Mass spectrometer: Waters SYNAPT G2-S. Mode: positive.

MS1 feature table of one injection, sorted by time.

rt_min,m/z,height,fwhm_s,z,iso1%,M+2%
16.44,516.540,1.9e2,9,-,-,-
16.44,112.896,1.6e2,12,-,-,-
16.44,242.987,1.6e2,15,-,-,-
16.46,710.193,2.7e2,11,-,-,-
16.46,366.408,1.7e2,12,-,-,-
16.46,376.218,1.4e2,30,-,-,-
16.47,354.285,3.6e2,17,-,-,-
16.49,111.091,4.4e2,43,-,-,-
16.49,799.254,3.6e2,13,-,-,-
16.49,173.078,1.8e2,6,-,-,-
16.49,322.991,1.8e2,7,-,-,-
16.53,241.271,3.1e2,18,-,-,-
16.53,335.340,2.0e2,33,-,-,-
16.53,659.480,1.7e2,14,-,-,-
16.53,310.201,1.7e2,15,-,-,-
16.53,801.259,1.4e2,7,-,-,-
16.53,614.479,1.4e2,28,-,-,-
16.54,612.185,3.8e2,9,-,-,-
16.54,725.223,2.0e2,14,-,-,-
16.54,269.305,1.9e2,32,-,-,-
16.56,143.039,4.4e2,25,-,-,-
16.58,280.096,2.3e2,35,-,-,-
16.59,322.987,2.6e2,10,-,-,-
16.59,537.166,2.4e2,22,-,-,-
16.59,241.986,2.3e2,10,-,-,-
16.59,241.275,1.9e2,11,-,-,-
16.59,802.252,1.3e2,8,-,-,-
16.61,693.174,3.7e2,10,-,-,-
16.63,139.914,2.1e2,8,-,-,-
16.65,705.137,2.4e2,18,-,-,-
16.65,637.465,1.9e2,7,-,-,-
16.66,148.087,1.7e2,27,-,-,-
16.66,570.456,1.5e2,10,-,-,-
16.66,402.409,1.3e2,17,-,-,-
16.69,262.979,3.3e2,10,-,-,-
16.69,694.182,1.8e2,16,-,-,-
16.69,542.565,1.5e2,12,-,-,-
16.69,681.495,1.4e2,14,-,-,-
16.71,129.102,2.8e2,39,-,-,-
16.71,258.277,2.7e2,8,-,-,-
16.71,781.139,1.9e2,12,-,-,-
16.71,225.027,1.7e2,9,-,-,-
16.71,242.283,1.4e2,10,-,-,-
16.73,388.395,3.6e2,4,-,-,-
16.73,780.148,2.4e2,10,-,-,-
16.73,516.544,1.6e2,8,-,-,-
16.74,687.203,3.9e2,12,-,-,-
16.74,189.113,1.7e2,11,-,-,-
16.74,551.622,1.3e2,7,-,-,-
16.76,752.234,4.5e2,15,-,-,-
16.76,376.931,1.8e2,10,-,-,-
16.76,310.200,1.4e2,10,-,-,-
16.78,306.307,4.4e2,23,-,-,-
16.78,706.131,2.4e2,42,-,-,-
16.78,126.030,1.6e2,10,-,-,-
16.78,538.156,1.6e2,16,-,-,-
16.78,593.438,1.4e2,13,-,-,-
16.79,245.020,2.1e2,7,-,-,-
16.79,488.509,1.8e2,4,-,-,-
16.79,732.145,1.6e2,7,-,-,-
16.79,124.036,1.3e2,13,-,-,-
16.81,179.034,2.6e2,6,-,-,-
16.81,707.124,2.1e2,9,-,-,-
16.81,802.240,2.0e2,34,-,-,-
16.81,376.356,2.0e2,25,-,-,-
16.81,368.018,1.3e2,10,-,-,-
16.83,436.940,2.8e2,5,-,-,-
16.83,241.269,2.5e2,7,-,-,-
16.85,801.238,2.3e2,10,-,-,-
16.85,429.236,2.0e2,14,-,-,-
16.85,613.185,1.9e2,22,-,-,-
16.85,392.245,1.4e2,16,-,-,-
16.86,711.217,1.8e2,12,-,-,-
16.86,187.123,1.3e2,12,-,-,-
16.86,663.455,1.3e2,12,-,-,-
16.88,346.309,2.3e2,49,-,-,-
16.88,399.251,2.3e2,27,-,-,-
16.88,258.279,1.6e2,6,-,-,-
16.90,245.017,4.7e2,8,-,-,-
16.90,338.966,2.8e2,14,-,-,-
16.90,384.996,2.0e2,11,-,-,-
16.90,355.070,1.6e2,21,-,-,-
16.91,169.134,2.9e2,5,-,-,-
16.91,281.051,1.9e2,52,-,-,-
16.91,762.214,1.7e2,14,-,-,-
16.91,834.254,1.3e2,12,-,-,-
16.93,611.177,3.3e2,10,-,-,-
16.93,326.379,2.7e2,13,-,-,-
16.93,125.107,1.3e2,9,-,-,-
16.96,170.129,4.4e2,29,-,-,-
16.96,420.971,1.5e2,14,-,-,-
16.98,247.003,3.0e2,63,-,-,-
16.98,354.282,2.4e2,12,-,-,-
16.98,327.013,1.9e2,12,-,-,-
16.98,705.134,1.8e2,7,-,-,-
16.98,201.071,1.4e2,6,-,-,-
17.00,324.988,4.5e2,9,-,-,-
17.00,262.977,4.5e2,10,-,-,-
17.00,760.209,2.9e2,5,-,-,-
17.00,217.105,2.9e2,4,-,-,-
